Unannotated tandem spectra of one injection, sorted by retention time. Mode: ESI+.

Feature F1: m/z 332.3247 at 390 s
strong (>30%): 91.0604 240.2771
medium (5-30%): 137.0878 147.1307 149.0751 150.0546 162.1214 162.9232 166.0905 188.1547 203.1697 213.2068 223.2040 229.1015 229.1949 241.2778 255.2440 267.2140 295.2961 297.1809 297.2371 330.3134

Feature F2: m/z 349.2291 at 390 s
strong (>30%): 117.0798 183.1177 218.0747 225.1320 243.1477 249.1178 262.1101 306.1210 307.2253 311.2015 311.2260 325.2118 329.2945 332.1591 333.1396 346.9421 347.1736 347.2332 347.2720
medium (5-30%): 205.1440 265.0858 346.2509

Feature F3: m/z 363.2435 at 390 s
strong (>30%): 177.1620 185.0889 188.1043 205.0496 208.9828 281.2341 281.2636 282.2431 282.2633 283.2907 285.2991 318.1347 321.2210 322.1657 323.1779 341.1668 341.1920 343.1881 361.1487 361.2571
medium (5-30%): 243.9844 305.2169

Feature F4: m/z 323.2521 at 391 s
strong (>30%): 321.2378
medium (5-30%): 131.0907 151.1451 153.1091 181.1604 181.1791 185.1237 191.1345 207.1280 207.1505 247.2269 265.2236 265.2477 266.2793 279.2555 283.1138 283.2561 283.2796 293.2320 299.1156 299.1410 301.1177

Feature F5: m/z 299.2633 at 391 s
strong (>30%): 281.2585
medium (5-30%): 111.1032 111.1207 121.1030 125.1443 133.1067 151.1218 165.1323 167.1510 175.1517 185.1454 189.1670 199.1435 207.1620 212.1794 221.2299 225.1836 233.2107 245.2004 245.2357 263.2369 282.2620

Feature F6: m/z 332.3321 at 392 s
strong (>30%): 91.0561 118.0874 240.2553 241.2712
medium (5-30%): 85.0167 118.9225 118.9884 149.0502 171.0743 181.1531 209.1170 255.2009 271.2388 282.1709 289.1125 293.1853 295.1146 295.2716 301.2020 307.2225 313.2211 319.0755

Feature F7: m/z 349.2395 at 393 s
strong (>30%): 347.2172 347.2584
medium (5-30%): 93.0645 97.1066 111.1206 121.0998 135.1236 147.1346 148.1173 187.1478 191.0689 197.1093 201.1185 217.1635 232.0304 241.1486 305.1385 307.2152 319.1602 323.1826 328.1499 329.2626

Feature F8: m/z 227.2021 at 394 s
strong (>30%): 191.1751 209.1851
medium (5-30%): 95.0840 97.0983 107.0844 109.1002 111.0739 111.1128 115.0760 121.0990 125.0963 129.0851 135.1148 139.1162 143.1045 149.1266 153.1190 157.1159 167.1446 171.1344 192.1786 210.1855

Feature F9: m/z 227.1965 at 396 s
strong (>30%): 191.1721 209.1837
medium (5-30%): 83.0789 85.0976 95.0811 97.0584 97.0975 101.0585 107.0834 109.0975 111.1133 123.1066 125.0898 125.1268 135.1088 139.1065 143.1335 153.1217 157.1199 171.1274 192.1720 210.1855

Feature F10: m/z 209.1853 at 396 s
strong (>30%): 84.9505 85.0952 93.0680 107.0741 109.0948 121.0875 191.1645 191.1913
medium (5-30%): 95.0802 97.0946 110.0920 111.0781 125.1163 125.1374 135.0968 152.9917 159.0468 186.9904 192.1662 198.0641

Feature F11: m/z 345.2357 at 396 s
strong (>30%): 91.0639 113.0507 117.0471 118.0481 163.0538 164.0975 173.1221 209.1968 257.2209 274.1993 281.1617 281.2685 282.3080 324.0923 325.2573 343.1379 343.1854 343.2117 343.3059
medium (5-30%): 211.1855 288.0830 327.1793

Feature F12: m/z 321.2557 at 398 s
strong (>30%): 305.2448 321.2533
medium (5-30%): 90.9837 93.0682 135.1158 185.1445 189.1587 191.1893 193.1374 208.1962 237.1431 245.2528 257.2740 261.1711 269.2058 281.1646 283.1028 287.2510 299.1470 303.2484 319.1873 319.2464

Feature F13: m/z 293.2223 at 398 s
strong (>30%): 91.0570 95.0771 121.0961 123.0732 150.1380 161.1212 189.1477 199.1744 206.2125 227.2133 249.1672 259.2058 275.2401 276.2146 277.1960
medium (5-30%): 129.1262 153.0958 165.1433 211.8191 271.0861 275.1956 277.2580

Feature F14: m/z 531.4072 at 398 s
strong (>30%): 117.0914 133.0731 159.0070 179.0804 181.1784 201.1009 240.1456 253.1887 283.1754 289.2105 293.2567 343.1518 345.2397 375.2129 415.2448 415.2812 415.3154 464.2701 471.2955 529.2549 529.3055 529.3453

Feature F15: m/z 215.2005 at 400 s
strong (>30%): 81.0847 89.0661 95.0780 95.0920 97.0646 97.0814 103.0775 103.0928 104.0738 115.0852 117.0801 121.0911 129.0850 145.1141 149.9365 153.1223 157.1115 163.1389 178.1607 197.2151 205.0248
medium (5-30%): 172.9517

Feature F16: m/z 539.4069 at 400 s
strong (>30%): 133.0858 257.2746 371.2234
medium (5-30%): 89.0554 113.1241 117.0891 119.1028 131.0687 133.1126 169.2201 177.1236 209.1332 213.2265 221.1434 221.1719 239.1512 265.1753 301.2787 302.2859 327.2336 337.1393 371.2849

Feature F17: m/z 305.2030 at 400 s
strong (>30%): 94.0815 95.0993 143.1102 147.0394 161.0869 163.1272 167.1093 191.1756 206.9654 241.1209 271.2484 284.1774 289.1801 303.1814 303.2274
medium (5-30%): 91.0648 223.1941 287.2402

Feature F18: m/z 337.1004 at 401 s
strong (>30%): 137.1062 167.1261 181.1285 215.0744 257.2160 261.2712 275.2274 278.1602 291.1411 294.2354 295.2271 312.2327 335.2098
medium (5-30%): 99.0835 151.1097 237.1388 289.1994 291.2758 306.0950 323.2662 335.2504 335.2749

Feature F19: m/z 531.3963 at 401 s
strong (>30%): 85.1070 164.1581 167.1192 177.0779 199.1350 223.0962 233.0401 265.2030 305.2157 308.2517 347.2028 373.2591 376.2531 468.2374 474.3513 475.8902 529.3453 529.3839
medium (5-30%): 245.9147 290.2072 513.3469 525.9013

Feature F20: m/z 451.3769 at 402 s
strong (>30%): 133.0855 177.1148 283.1811 451.3830
medium (5-30%): 89.0580 117.0920 134.0902 139.0526 169.2003 195.1309 213.2276 221.1414 239.1427 257.2546 284.1835 301.2856 369.3217 370.3000
weak (<5%): 85.1035 131.0745 178.1236 369.2912

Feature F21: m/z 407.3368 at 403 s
strong (>30%): 133.0869 239.1527 325.2769 407.3404
medium (5-30%): 89.0602 169.1977 177.0879 177.1153 178.1185 195.1276 257.2457 301.2799 325.2197 326.2856 327.2770
weak (<5%): 111.1313 131.0965 134.0898 170.2044 257.2166 301.3109 326.2249

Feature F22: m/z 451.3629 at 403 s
strong (>30%): 89.0614 133.0850 177.1151 283.1844
medium (5-30%): 95.0852 105.0711 113.0977 123.0861 135.1024 161.1176 184.1102 185.0636 221.1449 257.2485 258.2615 267.1689 290.1805 357.2446 371.2964 385.2843 434.2721 449.3361

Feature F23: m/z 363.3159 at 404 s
strong (>30%): 89.0626 195.1234 363.3171
medium (5-30%): 87.0503 107.0571 107.0703 109.1047 113.1215 133.0897 161.0830 177.0530 177.0896 177.1053 179.1182 196.1610 213.1986 221.1216 247.1736 251.0981 275.2408 361.2457 361.3357

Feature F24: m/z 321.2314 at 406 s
strong (>30%): 321.2290
medium (5-30%): 109.0982 145.0822 303.2554 319.2099
weak (<5%): 95.0767 135.0839 135.1421 165.0857 167.1367 201.1440 229.1115 241.1850 245.1620 247.2041 277.1677 281.2136 287.1730 291.1746 303.2110 305.2617 319.1310

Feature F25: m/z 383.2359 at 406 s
strong (>30%): 107.0671
medium (5-30%): 108.0729 117.0945 127.1448 159.1162 187.0217 205.0464 303.2789 303.3041 383.2334
weak (<5%): 99.1131 111.0837 137.1241 219.0691 219.2081 231.1218 239.2039 241.0502 323.2224 324.2852 327.1218 344.1949

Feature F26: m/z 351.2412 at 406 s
strong (>30%): 351.2426
medium (5-30%): 99.1129 109.0581 110.0746 131.0715 151.1027 195.1221 203.0558 235.1470 241.2120 265.0743 271.0403 277.1078 326.1343 333.2893 334.2852 349.2550
weak (<5%): 193.0719 255.1398 309.2212 331.2321 348.0591

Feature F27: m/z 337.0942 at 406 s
strong (>30%): 179.1177 181.1305 206.1301 233.1397 234.2306 266.0230 271.1018 275.1649 290.1876 291.1420 291.1603 293.2139 293.2320 301.2555 307.2726 309.1843 317.1828 318.2187 335.1271 335.2168 335.2361 335.2704

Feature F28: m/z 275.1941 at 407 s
strong (>30%): 275.1954
medium (5-30%): 123.0828 125.1272 127.0711 147.1106 149.1275 227.0990 259.2242
weak (<5%): 229.0768

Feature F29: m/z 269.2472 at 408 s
strong (>30%): 85.0980 97.1080 107.0848 111.1073 111.1218 121.1006 129.0883 189.1588 219.2087 219.2278 229.1995 237.1981 237.2325
medium (5-30%): 95.0887 109.0947 109.1123 125.1021 137.1425 163.1536 191.1740 207.1671 265.2665

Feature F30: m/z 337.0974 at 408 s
strong (>30%): 337.0932
medium (5-30%): 95.0855 182.1317 183.1010 235.1968 247.1689 251.2349 265.1616 290.1743 291.2121 293.2033 307.2546 308.1548 318.2616 321.2227 335.0717 335.1508 335.2126 335.2493
weak (<5%): 83.0139

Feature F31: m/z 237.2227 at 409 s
strong (>30%): 237.2233
medium (5-30%): 121.0983 139.1109 149.1466 163.1541 219.2236 220.2026 220.2417 235.2014
weak (<5%): 95.0844 111.0798 122.1118 135.1237 163.7974 192.0084 221.0948 221.8109

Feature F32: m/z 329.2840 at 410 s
strong (>30%): 219.2192 237.2285 311.2700
medium (5-30%): 97.1039 109.1071 121.1093 123.1258 135.1249 137.1398 149.1409 220.2257 238.2178 238.2379 255.2388 256.2432 312.2536 312.2798 329.2814
weak (<5%): 95.0869 125.1364 163.1545 185.1682

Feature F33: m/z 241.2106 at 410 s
strong (>30%): 97.0988 139.1078 185.1704 205.2060 223.1937 223.2167 241.2133
medium (5-30%): 93.0689 95.0894 123.1312 125.1042 127.1440 129.0792 135.1196 143.1060 153.1368 157.1066 163.1379 163.1760 171.1270 206.2052 224.2111

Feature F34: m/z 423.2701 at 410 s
strong (>30%): 180.9877 181.0070
medium (5-30%): 87.0474 113.0919 121.0878 163.9652 181.9973 193.1526 199.0114 237.0318 237.0507 237.0847 279.2219 293.1040 293.1456 294.0946 311.1205 349.1563 350.1589 367.1539 367.1933 421.3653

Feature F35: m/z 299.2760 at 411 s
strong (>30%): 92.0612 93.0739 95.0858 109.1038 111.1180 125.1329 149.1330 160.1142 190.1727 206.1975 209.1897 210.2015 217.1945 227.0493 235.2552 240.2394 242.2222 245.2337 263.2334 265.2208 279.2856 297.2349

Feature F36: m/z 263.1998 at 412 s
strong (>30%): 174.1365 175.1474 239.0889 243.2104 245.1693 247.2074

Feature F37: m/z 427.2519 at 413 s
strong (>30%): 347.3074 348.3121
medium (5-30%): 89.0518 133.0833 151.0934 152.0901 349.3073 425.1860 425.2234
weak (<5%): 90.0616 123.0758 139.1526 181.0873 197.2257 259.2370 309.2695 311.2911 322.2918 324.3251

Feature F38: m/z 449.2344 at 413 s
strong (>30%): 369.2886
medium (5-30%): 370.2898

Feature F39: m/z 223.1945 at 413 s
strong (>30%): 81.0610 99.0773 109.1021 121.0941 205.1912
medium (5-30%): 113.0571 139.1083 195.1087 199.0599 200.9600 204.2072 205.8318 206.2102 206.7564

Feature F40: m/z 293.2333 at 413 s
strong (>30%): 81.0597 81.0756 97.0623 109.0961 137.1201 149.0825 157.0644 161.1429 163.0127 169.1206 173.1468 181.1024 205.1805 219.1784 223.1659 237.1225 247.1289 249.0171 261.2201 277.2074 291.2505 291.2766

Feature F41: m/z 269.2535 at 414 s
strong (>30%): 219.2014 237.2079
medium (5-30%): 81.0670 95.0822 97.0603 109.0921 129.0964 135.1174 137.1302 149.1177 153.1269 158.1257 163.1353 167.1334 181.1502 193.1850 211.1870 220.1932 223.1978 229.2050 238.2186 251.2269

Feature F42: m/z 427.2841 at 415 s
strong (>30%): 151.0901 311.2680 347.3026 347.3512
medium (5-30%): 89.0557 97.0985 124.9880 127.0656 137.0511 151.1106 152.0896 191.1948 231.0415 311.3333 324.3116 325.3220 327.1233 348.2774 348.3174 348.3512 351.1566 425.2636

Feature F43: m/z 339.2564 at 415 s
strong (>30%): 337.0811 337.1185
medium (5-30%): 165.1192 170.9765 172.8392 181.0581 209.0811 247.2025 280.2709 283.2632 288.8573 293.1650 295.0546 302.2672 315.1813 316.1112 317.2061 319.2860 337.0509 337.1740 337.2203 337.2686

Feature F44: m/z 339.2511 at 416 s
strong (>30%): 135.1063 213.1646 315.1360 337.1233
medium (5-30%): 95.0918 97.0596 155.0789 163.1446 179.1761 191.1375 203.0291 214.0371 215.0302 251.0838 259.1483 275.2810 279.2821 293.2022 305.2599 315.1684 321.2625 337.2961

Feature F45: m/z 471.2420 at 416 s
strong (>30%): 195.1251 391.3524 392.3508
medium (5-30%): 89.0604 133.0713 133.0880 177.1185 223.2032 241.2175 392.2918 471.2464
weak (<5%): 151.1003 196.1275 288.0120 329.3159 393.3637 394.3734 453.3312 469.3406

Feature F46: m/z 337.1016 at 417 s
strong (>30%): 335.2491 337.0974
medium (5-30%): 93.0744 95.0803 109.0957 111.1250 155.0005 163.1530 195.0515 205.1357 211.0478 224.0461 229.1514 245.2329 253.1014 277.1440 293.1159 294.1222 301.2086 305.3277 313.1522 335.1813

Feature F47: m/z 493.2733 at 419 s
strong (>30%): 413.3222 413.3823
medium (5-30%): 414.3341 414.3830 493.2785
weak (<5%): 209.1553 255.2385 415.3576 491.4053

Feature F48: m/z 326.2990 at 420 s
strong (>30%): 95.0742 97.0945 113.0814 135.1173 163.1203 169.0392 171.1206 172.1287 209.1221 210.1742 237.1538 249.2677 251.0201 265.1269 269.2328 275.0385 307.2646 308.2613 308.2933 309.2495 309.2826 310.2492

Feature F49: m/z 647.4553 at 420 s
strong (>30%): 95.0438 161.0948 175.0958 204.1066 307.2036 311.2466 321.2293 323.1407 335.2464 336.2326 337.0922 337.2301 347.2697 348.2175 348.2612 350.2386 365.2365 366.1165 439.2986 645.3636 645.4061
medium (5-30%): 187.1093

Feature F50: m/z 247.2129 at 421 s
strong (>30%): 229.2064 247.2132
medium (5-30%): 89.0551 135.1032 145.0884 171.1119 191.1547 230.2194
weak (<5%): 124.0494 124.8674

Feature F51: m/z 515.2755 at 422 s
strong (>30%): 435.3489 436.3504
medium (5-30%): 133.0710 177.1257 239.1414 240.1477 315.2059 395.2758 395.3161 435.2798 436.4056 437.3423 513.1919 513.3049 513.3349
weak (<5%): 89.0597 240.1258 287.1262 325.2475 348.2484 364.2091 513.3859

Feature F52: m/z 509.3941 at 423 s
strong (>30%): 133.0803 177.0884 177.1065 221.1246 239.1444 255.2122 271.2483 327.1919
medium (5-30%): 89.0560 109.0944 166.0781 179.1237 183.0964 183.2039 237.2166 255.2407 256.2082 256.2384 315.2742 327.1591 328.1948 507.3250

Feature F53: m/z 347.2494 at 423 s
strong (>30%): 95.0800 111.1095 151.1479 163.1445 170.1015 237.2409 239.2379 255.1624 275.1801 285.2437 302.0293 305.1369 307.2105 308.2282 311.2342 324.1350 328.1501 329.2481 345.1337 345.2025 345.2314 345.2512

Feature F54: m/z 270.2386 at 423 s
strong (>30%): 211.1978 229.2082
medium (5-30%): 111.1124 230.2112 247.2182
weak (<5%): 109.0991 117.0840 193.1915 212.2002 248.2249

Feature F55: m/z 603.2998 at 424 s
strong (>30%): 265.1037 435.3092 483.3631 523.3679
medium (5-30%): 99.1203 123.0427 195.1167 239.0892 329.2991 330.2357 333.1572 334.1462 335.1596 484.3643 499.3557 515.2663 523.3403 523.4093 524.3384 524.4204 563.3121 601.4026

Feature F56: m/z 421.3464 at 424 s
strong (>30%): 89.0624 133.0858 239.1490
medium (5-30%): 97.0926 107.0756 109.0997 113.1248 127.1455 141.1648 151.0840 177.1111 183.2084 195.1436 205.2035 222.0285 240.1528 271.2740 315.2854 316.2932 339.2888 356.1923 405.2756

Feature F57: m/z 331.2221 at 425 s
strong (>30%): 89.0586 93.0744 111.1163 149.0477 149.0636 151.0899 155.0651 165.1313 169.1491 193.1045 193.1997 207.1285 221.1976 231.0421 236.0318 239.2410 249.1934 271.2599 273.1927 307.1711 313.2902 329.1465

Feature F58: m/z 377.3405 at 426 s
strong (>30%): 133.0983 195.1266
medium (5-30%): 87.0507 93.0759 95.0823 97.0642 99.1188 123.1124 143.0447 183.2288 196.1060 196.1399 218.1870 252.1834 261.0816 265.0993 311.2766 319.2101 332.1990 341.1789 344.2494 375.2295

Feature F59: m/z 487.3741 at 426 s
strong (>30%): 263.0568 319.1307 320.1110 375.1846 431.2355 485.1110
medium (5-30%): 107.0794 108.0862 155.1105 159.0398 165.0934 175.1253 221.1311 241.1672 352.3181 432.2539 453.3767 467.3757 469.3810 470.5639 485.2676 485.3444

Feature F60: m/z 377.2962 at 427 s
strong (>30%): 97.0602 195.1228 196.1510 359.2370 375.2481
medium (5-30%): 135.0609 177.1130 233.2421 265.1470 265.2427 313.1431 319.1608 325.1484 325.2609 334.2382 337.2192 354.1496 356.1787 366.2071

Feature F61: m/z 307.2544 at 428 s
strong (>30%): 81.0684 93.0632 95.0831 97.1040 107.0836 109.0933 123.1101 151.1428 159.1218 165.1000 165.1204 177.1591 179.1553 187.1331 193.1501 205.1493 215.0389 219.2068 243.2043 243.9713 261.2167 277.2183

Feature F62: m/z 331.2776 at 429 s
strong (>30%): 239.2244 239.2447 313.2734 314.2677
medium (5-30%): 83.0807 95.0830 97.1084 99.1151 109.0927 123.1078 125.1278 137.1233 149.0505 151.0840 205.0091 221.2036 221.2215 240.2196 240.2423 257.1552 257.2283 289.2038

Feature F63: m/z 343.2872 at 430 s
strong (>30%): 81.0683 93.0449 95.0869 109.1001 111.0801 121.0910 135.1125 163.0686 177.1644 233.2297 234.2081 240.2242 251.2252 269.2520 325.2551 325.2817 326.2559 341.2545
medium (5-30%): 139.0342 151.1480 163.1468 174.0883

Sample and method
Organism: Homo sapiens
Acquired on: maXis
Preparation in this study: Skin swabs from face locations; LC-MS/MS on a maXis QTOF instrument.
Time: end of washout, week 4
Treatment: no cleanser (washout, water only)
Material: facial skin swab
Project: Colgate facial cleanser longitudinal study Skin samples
